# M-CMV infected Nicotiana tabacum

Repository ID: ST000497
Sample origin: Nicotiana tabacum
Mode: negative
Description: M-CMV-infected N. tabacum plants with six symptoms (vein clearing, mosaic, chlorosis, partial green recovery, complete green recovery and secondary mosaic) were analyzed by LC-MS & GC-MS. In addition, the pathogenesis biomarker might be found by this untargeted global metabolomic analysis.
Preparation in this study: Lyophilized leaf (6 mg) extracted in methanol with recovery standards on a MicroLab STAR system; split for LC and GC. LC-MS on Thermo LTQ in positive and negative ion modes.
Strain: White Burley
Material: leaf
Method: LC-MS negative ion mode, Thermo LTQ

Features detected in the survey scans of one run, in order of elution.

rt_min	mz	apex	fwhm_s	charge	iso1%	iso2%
5.34	399.2	3.2e3	5	-	-	-
5.34	778.6	3.0e3	3	-	-	-
5.34	305.4	2.5e3	3	-	-	-
5.34	467.3	2.2e3	8	-	-	-
5.34	425.5	1.7e3	4	-	-	-
5.34	853.8	1.4e3	4	-	-	-
5.34	491.4	1.2e3	4	-	-	-
5.34	993.4	1.1e3	4	-	-	-
5.35	695.1	3.9e3	4	-	-	-
5.35	263.3	3.4e3	5	-	-	-
5.35	843.5	2.7e3	7	-	-	-
5.35	916.5	2.5e3	11	1	91	-
5.35	701.7	2.4e3	3	-	-	-
5.35	371.4	2.3e3	13	-	-	-
5.35	628.7	1.3e3	3	-	-	-
5.35	904.7	1.3e3	6	-	-	-
5.35	986.7	1.2e3	3	-	-	-
5.35	889.6	1.1e3	3	-	-	-
5.36	615.4	4.6e3	2	-	-	-
5.36	642.7	3.9e3	4	1	40	-
5.36	432.4	3.1e3	2	-	-	-
5.36	396.3	2.2e3	6	-	-	-
5.36	740.3	1.9e3	2	-	-	-
5.36	324.5	1.9e3	4	-	-	-
5.36	729.5	1.5e3	7	-	-	-
5.36	922.6	9.9e2	3	-	-	-
5.36	691.8	6.5e2	4	-	-	-
5.36	395.0	3.6e3	5	-	-	-
5.36	723.1	3.4e3	4	1	68	-
5.36	412.7	2.7e3	4	-	-	-
5.36	475.3	2.2e3	4	-	-	-
5.36	715.7	1.7e3	4	-	-	-
5.36	111.0	1.7e3	7	-	-	-
5.36	275.3	1.5e3	3	-	-	-
5.36	839.4	1.5e3	5	-	-	-
5.36	627.6	1.4e3	9	-	-	-
5.36	539.5	1.3e3	4	-	-	-
5.36	985.5	1.1e3	3	-	-	-
5.36	342.6	1.0e3	3	-	-	-
5.36	958.1	9.1e2	3	-	-	-
5.37	836.4	3.2e3	7	-	-	-
5.37	391.3	2.0e3	8	-	-	-
5.37	813.4	1.4e3	2	-	-	-
5.37	686.8	1.4e3	3	-	-	-
5.37	850.6	1.2e3	5	-	-	-
5.37	198.2	1.1e3	5	-	-	-
5.37	128.2	1.1e3	2	-	-	-
5.37	689.6	9.8e2	3	-	-	-
5.38	315.3	4.3e3	3	-	-	-
5.38	648.5	3.7e3	3	-	-	-
5.38	816.1	3.3e3	8	-	-	-
5.38	629.4	1.9e3	3	-	-	-
5.38	696.5	1.4e3	5	-	-	-
5.38	363.3	1.4e3	5	-	-	-
5.38	968.7	1.2e3	5	-	-	-
5.38	483.5	1.2e3	6	-	-	-
5.38	600.4	5.6e3	2	1	37	-
5.38	699.6	5.3e3	12	-	-	-
5.38	421.5	4.8e3	2	-	-	-
5.38	727.5	4.2e3	2	1	41	-
5.38	354.5	3.7e3	2	-	-	-
5.38	239.2	3.6e3	4	-	-	-
5.38	930.3	3.4e3	4	-	-	-
5.38	407.5	2.8e3	8	-	-	-
5.38	314.4	2.4e3	10	-	-	-
5.38	527.3	2.0e3	2	-	-	-
5.38	857.4	1.9e3	9	-	-	-
5.38	370.5	1.9e3	6	-	-	-
5.38	416.4	1.8e3	6	-	-	-
5.38	904.0	1.6e3	3	-	-	-
5.38	944.4	1.6e3	2	-	-	-
5.38	378.4	1.6e3	3	-	-	-
5.38	866.8	1.6e3	3	-	-	-
5.38	588.6	1.0e3	2	-	-	-
5.39	386.4	5.6e3	3	-	-	-
5.39	599.6	4.3e3	2	-	-	-
5.39	771.6	3.4e3	3	-	-	-
5.39	893.7	3.4e3	10	-	-	-
5.39	141.1	2.5e3	3	-	-	-
5.39	408.7	2.4e3	2	-	-	-
5.39	104.1	2.1e3	5	-	-	-
5.39	610.9	2.0e3	5	-	-	-
5.39	752.6	1.6e3	5	-	-	-
5.39	864.3	1.6e3	6	1	73	-
5.39	665.8	1.6e3	5	-	-	-
5.39	999.6	1.4e3	6	-	-	-
5.40	654.8	3.3e3	4	-	-	-
5.40	817.5	3.1e3	7	1	83	-
5.40	482.4	2.9e3	2	-	-	-
5.40	389.2	2.1e3	3	-	-	-
5.40	909.7	1.7e3	6	-	-	-
5.40	388.2	1.7e3	4	-	-	-
5.40	410.6	9.9e2	2	-	-	-
5.40	373.6	4.8e3	2	-	-	-
5.40	725.6	3.9e3	2	-	-	-
5.40	787.7	3.1e3	5	-	-	-
5.40	369.3	3.1e3	3	-	-	-
5.40	456.9	2.9e3	6	-	-	-
5.40	106.2	2.7e3	16	-	-	-
5.40	929.7	1.7e3	9	-	-	-
5.40	891.8	1.6e3	4	-	-	-
5.40	607.2	1.5e3	5	-	-	-
5.40	205.2	1.4e3	6	-	-	-
5.40	538.5	1.1e3	5	-	-	-
5.41	351.4	4.6e3	4	-	-	-
5.41	747.6	4.6e3	9	-	-	-
5.41	374.5	3.1e3	4	-	-	-
5.41	550.9	2.9e3	3	-	-	-
5.41	609.4	2.7e3	10	-	-	-
5.41	376.3	1.8e3	13	-	-	-
5.41	853.9	1.8e3	3	-	-	-
5.41	130.2	1.4e3	14	-	-	-
5.41	215.2	1.3e3	2	-	-	-
5.41	232.3	9.7e2	2	-	-	-
5.42	520.5	5.0e3	4	-	-	-
5.42	655.5	5.0e3	4	-	-	-
5.42	641.5	4.9e3	2	-	-	-
5.42	579.5	4.6e3	3	1	50	-
5.42	395.5	3.9e3	4	-	-	-
5.42	441.4	3.8e3	3	-	-	-
5.42	409.3	3.6e3	4	-	-	-
5.42	815.8	2.7e3	10	-	-	-
5.42	682.6	2.3e3	3	-	-	-
5.42	616.8	2.1e3	3	-	-	-
5.42	930.5	1.7e3	7	-	-	-
5.43	529.5	5.4e3	3	-	-	-
5.43	389.0	4.0e3	4	1	34	-
5.43	457.4	3.0e3	4	1	35	-
5.43	639.6	3.0e3	1	-	-	-
5.43	771.2	2.8e3	4	-	-	-
5.43	763.4	2.6e3	5	-	-	-
5.43	527.6	2.3e3	2	-	-	-
5.43	796.8	2.2e3	5	-	-	-
5.43	563.6	1.6e3	3	-	-	-
5.43	960.4	1.5e3	5	-	-	-
5.43	951.7	1.5e3	4	-	-	-
5.43	928.7	1.5e3	5	-	-	-
5.43	564.7	4.6e3	14	-	-	-
5.43	372.5	4.2e3	2	-	-	-
5.43	379.5	3.0e3	4	-	-	-
5.43	867.7	3.0e3	9	-	-	-
5.43	794.2	2.7e3	4	-	-	-
5.43	643.6	2.0e3	6	-	-	-
5.43	512.5	1.8e3	4	-	-	-
5.43	573.6	1.5e3	5	-	-	-
5.43	287.4	1.4e3	5	-	-	-
5.43	462.6	1.3e3	7	-	-	-
5.43	198.2	1.1e3	4	-	-	-
5.44	806.5	4.7e3	3	1	68	-
5.44	863.3	3.7e3	12	-	-	-
5.44	772.8	2.7e3	2	-	-	-
5.44	744.8	2.5e3	7	-	-	-
5.44	638.4	1.7e3	4	-	-	-
5.44	892.6	1.7e3	11	-	-	-
5.44	931.5	1.6e3	4	-	-	-
5.44	413.4	1.5e3	4	-	-	-
5.44	703.6	1.5e3	3	-	-	-
5.44	658.4	1.4e3	6	-	-	-
5.44	153.1	1.3e3	7	-	-	-
5.44	523.4	1.1e3	5	-	-	-
5.45	981.0	3.3e3	4	-	-	-
5.45	187.2	3.1e3	7	-	-	-
5.45	652.4	2.8e3	4	-	-	-
5.45	226.3	2.4e3	10	-	-	-
5.45	245.3	2.1e3	4	-	-	-
5.45	521.5	1.7e3	5	-	-	-
5.45	959.3	1.7e3	10	-	-	-
5.45	852.7	1.7e3	4	-	-	-
5.45	917.7	1.6e3	14	1	69	-
5.45	363.6	1.4e3	5	-	-	-
5.45	624.7	8.9e2	6	-	-	-
5.46	262.3	5.6e3	3	-	-	-
5.46	830.3	5.5e3	10	-	-	-
5.46	759.0	5.3e3	4	-	-	-
5.46	652.8	5.3e3	6	-	-	-
5.46	953.4	5.1e3	8	-	-	-
5.46	455.4	4.6e3	2	1	43	-
5.46	698.7	2.9e3	9	-	-	-
5.46	696.7	2.0e3	4	-	-	-
5.46	478.7	1.9e3	4	-	-	-
5.46	983.3	1.7e3	16	-	-	-
5.46	175.1	1.5e3	8	-	-	-
5.46	189.1	1.5e3	4	-	-	-
5.46	493.6	1.4e3	4	-	-	-
5.46	438.5	1.1e3	4	-	-	-
5.46	705.5	9.9e2	6	-	-	-
5.46	701.8	3.1e3	7	-	-	-
5.46	160.3	2.1e3	3	-	-	-
5.46	665.2	2.0e3	5	-	-	-
5.46	896.5	2.0e3	10	-	-	-
5.46	984.4	2.0e3	5	-	-	-
5.46	392.5	1.6e3	3	-	-	-
5.46	549.6	1.5e3	7	-	-	-
5.47	809.6	4.2e3	4	-	-	-
5.47	746.7	4.1e3	9	-	-	-
5.47	922.6	4.0e3	3	1	37	-
5.47	920.4	3.2e3	6	-	-	-
5.47	868.3	2.2e3	4	-	-	-
5.47	361.4	2.1e3	8	-	-	-
5.47	901.1	2.0e3	3	-	-	-
5.47	499.6	1.8e3	3	-	-	-
5.47	799.7	1.5e3	3	-	-	-
5.47	837.5	1.5e3	4	-	-	-
5.47	743.7	1.4e3	9	-	-	-
5.47	607.6	1.1e3	9	-	-	-
5.48	920.7	4.7e3	3	1	69	-
5.48	879.6	3.5e3	2	-	-	-
5.48	787.7	3.1e3	3	-	-	-
5.48	982.2	3.1e3	7	-	-	-
5.48	723.0	3.0e3	5	-	-	-
5.48	823.7	2.8e3	5	-	-	-
5.48	784.7	2.8e3	3	1	72	-
5.48	565.7	2.8e3	13	-	-	-
5.48	813.7	2.7e3	3	-	-	-
5.48	616.7	2.3e3	6	-	-	-
5.48	515.5	2.2e3	13	-	-	-
5.48	385.4	1.7e3	12	-	-	-
5.48	384.2	1.7e3	3	-	-	-
5.48	439.5	1.6e3	17	-	-	-
5.48	742.7	1.6e3	7	-	-	-
5.48	421.5	1.5e3	5	-	-	-
5.48	811.6	1.4e3	5	-	-	-
5.48	780.8	1.4e3	4	-	-	-
5.48	850.6	1.4e3	5	-	-	-
5.48	200.2	1.1e3	3	-	-	-
5.48	631.8	1.0e3	3	-	-	-
5.49	343.4	4.5e3	8	-	-	-
5.49	869.5	3.8e3	10	-	-	-
5.49	370.7	3.0e3	3	-	-	-
5.49	649.6	2.7e3	4	-	-	-
5.49	813.3	2.4e3	4	-	-	-
5.49	702.7	2.4e3	4	-	-	-
5.49	648.8	2.3e3	7	-	-	-
5.49	671.6	2.2e3	7	-	-	-
5.49	315.0	1.7e3	3	-	-	-
5.49	368.5	1.4e3	6	-	-	-
5.49	841.0	3.8e3	3	-	-	-
5.49	422.8	3.6e3	5	-	-	-
5.49	615.6	3.1e3	4	-	-	-
5.49	614.5	2.5e3	2	-	-	-
5.49	838.6	1.5e3	8	-	-	-
5.49	247.3	1.3e3	5	-	-	-
5.50	400.4	4.7e3	3	-	-	-
5.50	248.4	4.4e3	2	-	-	-
5.50	386.6	3.2e3	3	-	-	-
5.50	342.7	3.0e3	3	-	-	-
5.50	249.4	2.8e3	3	-	-	-
5.50	553.6	1.6e3	16	-	-	-
5.50	566.7	1.4e3	3	-	-	-
5.50	169.2	1.4e3	5	-	-	-
5.51	581.6	3.0e3	3	-	-	-
5.51	856.7	2.7e3	10	-	-	-
5.51	642.7	2.6e3	3	-	-	-
5.51	757.8	2.3e3	8	-	-	-
5.51	724.4	1.9e3	5	-	-	-
5.51	356.6	1.9e3	9	-	-	-
5.51	412.2	1.7e3	6	-	-	-
5.51	801.7	1.7e3	5	-	-	-
5.51	471.1	1.7e3	4	-	-	-
5.51	599.5	1.4e3	3	-	-	-
5.51	629.3	1.1e3	3	-	-	-
5.51	119.9	1.1e3	3	-	-	-
5.51	695.4	5.4e3	4	1	50	-
5.51	818.7	2.5e3	3	-	-	-
5.51	523.5	1.7e3	3	-	-	-
5.51	467.4	1.4e3	3	-	-	-
5.52	842.6	5.3e3	16	-	-	-
5.52	951.3	5.2e3	6	-	-	-
5.52	840.1	4.9e3	6	-	-	-
5.52	636.8	3.7e3	4	-	-	-
5.52	957.4	3.7e3	9	-	-	-
5.52	781.6	3.7e3	3	1	30	-
5.52	758.4	3.5e3	5	-	-	-
5.52	981.3	3.0e3	6	-	-	-
5.52	268.5	2.6e3	2	-	-	-
5.52	689.6	2.4e3	4	-	-	-
5.52	797.6	2.1e3	7	-	-	-
5.52	933.7	1.5e3	2	-	-	-
5.52	657.6	1.4e3	8	-	-	-
5.52	521.6	1.2e3	9	-	-	-
5.53	708.8	2.9e3	9	-	-	-
5.53	478.5	1.9e3	6	-	-	-
5.53	927.5	1.8e3	10	-	-	-
5.53	796.5	1.7e3	3	-	-	-
5.53	754.7	1.3e3	5	-	-	-
5.54	381.4	5.3e3	3	-	-	-
5.54	868.2	4.6e3	6	-	-	-
5.54	360.5	4.5e3	5	-	-	-
5.54	435.4	4.2e3	4	1	41	-
5.54	840.6	3.8e3	6	-	-	-
5.54	864.6	2.7e3	5	1	69	-
5.54	733.7	2.3e3	8	-	-	-
5.54	929.9	2.1e3	4	-	-	-
5.54	667.5	4.5e3	2	-	-	-
5.54	734.8	3.3e3	6	-	-	-
5.54	610.5	2.2e3	3	-	-	-
5.54	632.9	1.9e3	6	-	-	-
5.54	852.4	1.5e3	2	-	-	-
5.54	947.8	1.2e3	3	-	-	-
5.55	748.6	5.6e3	11	-	-	-
5.55	587.6	3.3e3	4	-	-	-
5.55	727.6	2.8e3	8	-	-	-
5.55	839.0	1.9e3	3	-	-	-
5.55	480.5	1.7e3	5	-	-	-
5.55	548.6	1.2e3	5	-	-	-
5.55	786.5	1.1e3	4	-	-	-
5.56	863.9	4.3e3	3	-	-	-
5.56	816.6	4.0e3	10	-	-	-
5.56	822.8	3.5e3	10	-	-	-
5.56	639.3	3.0e3	4	-	-	-
5.56	968.3	2.5e3	3	-	-	-
5.56	867.4	2.5e3	2	-	-	-
5.56	783.3	2.0e3	3	-	-	-
5.56	434.7	2.0e3	7	-	-	-
5.56	850.9	1.5e3	3	-	-	-
5.56	827.6	1.4e3	11	-	-	-
5.56	466.6	1.3e3	3	-	-	-
5.56	487.2	5.2e3	2	-	-	-
5.56	895.3	4.2e3	8	-	-	-
5.56	425.5	3.6e3	3	-	-	-
5.56	652.6	3.4e3	7	-	-	-
5.56	557.0	3.3e3	2	-	-	-
5.56	424.5	3.3e3	15	-	-	-
5.56	106.3	3.1e3	10	-	-	-
5.56	651.7	3.0e3	7	-	-	-
5.56	955.3	2.9e3	9	-	-	-
5.56	779.6	2.9e3	5	-	-	-
5.56	422.6	2.7e3	5	-	-	-
5.56	707.6	2.4e3	7	-	-	-
5.56	919.5	2.3e3	4	-	-	-
5.56	189.2	1.2e3	2	-	-	-
5.57	766.8	3.6e3	3	-	-	-
5.57	691.5	3.1e3	8	-	-	-
5.57	368.6	3.1e3	2	-	-	-
5.57	449.5	2.0e3	8	-	-	-
5.57	729.9	1.9e3	5	-	-	-
5.58	371.5	3.0e3	11	-	-	-
5.58	878.6	2.9e3	6	-	-	-
5.58	552.7	2.4e3	9	-	-	-
5.58	633.4	1.1e3	3	-	-	-
5.58	201.1	1.0e3	2	-	-	-
5.58	817.3	3.4e3	9	-	-	-
5.58	899.3	2.4e3	5	1	66	-
5.58	465.5	2.1e3	4	-	-	-
5.58	392.5	2.1e3	8	-	-	-
5.58	665.7	1.8e3	4	-	-	-
5.58	728.5	1.4e3	8	-	-	-
5.59	901.5	3.7e3	2	-	-	-
5.59	669.6	3.5e3	2	-	-	-
5.59	856.5	3.3e3	9	-	-	-
5.59	537.5	3.1e3	15	-	-	-
5.59	841.1	2.8e3	3	-	-	-
5.59	807.0	2.8e3	3	-	-	-
5.59	896.3	2.2e3	12	-	-	-
5.59	390.3	1.7e3	5	-	-	-
5.59	949.9	1.7e3	5	-	-	-
5.59	84.9	1.6e3	17	-	-	-
5.60	869.4	5.5e3	8	-	-	-
5.60	627.3	4.6e3	3	-	-	-
5.60	726.7	4.6e3	8	-	-	-
5.60	889.3	2.7e3	9	-	-	-
5.60	562.7	2.7e3	16	-	-	-
5.60	328.4	2.6e3	12	-	-	-
5.60	757.6	2.5e3	8	-	-	-
5.60	604.5	1.8e3	5	-	-	-
5.60	771.5	1.8e3	3	-	-	-
5.60	617.8	1.8e3	3	-	-	-
5.60	335.4	1.6e3	15	-	-	-
5.61	592.3	3.7e3	4	-	-	-
5.61	723.7	2.7e3	4	-	-	-
5.61	313.4	2.6e3	3	-	-	-
5.61	837.7	2.1e3	5	-	-	-
5.61	849.7	2.0e3	8	-	-	-
5.61	125.1	1.9e3	15	-	-	-
5.61	148.1	1.7e3	13	-	-	-
5.61	853.7	1.5e3	9	-	-	-
5.61	491.5	1.3e3	7	-	-	-
5.61	943.8	1.3e3	8	-	-	-
5.61	754.7	1.3e3	6	-	-	-
5.61	796.7	1.2e3	4	-	-	-
5.62	843.9	3.8e3	3	-	-	-
5.62	667.5	3.0e3	6	-	-	-
5.62	711.2	2.9e3	4	-	-	-
5.62	949.3	2.2e3	4	-	-	-
5.62	535.4	2.1e3	8	-	-	-
5.62	523.6	2.0e3	7	-	-	-
5.62	770.3	2.0e3	8	-	-	-
5.62	578.3	1.8e3	3	-	-	-
5.62	905.6	1.7e3	2	-	-	-
5.62	222.2	1.6e3	6	-	-	-
5.62	996.4	7.6e2	5	-	-	-
5.62	341.3	4.7e3	2	-	-	-
5.62	955.7	3.5e3	8	1	38	-
5.62	679.5	3.4e3	4	-	-	-
5.62	395.5	3.3e3	10	-	-	-
5.62	692.7	2.7e3	4	-	-	-
5.62	609.2	2.6e3	5	-	-	-
5.62	451.3	2.5e3	6	-	-	-
5.62	891.0	2.4e3	6	-	-	-
5.62	698.3	1.5e3	5	-	-	-
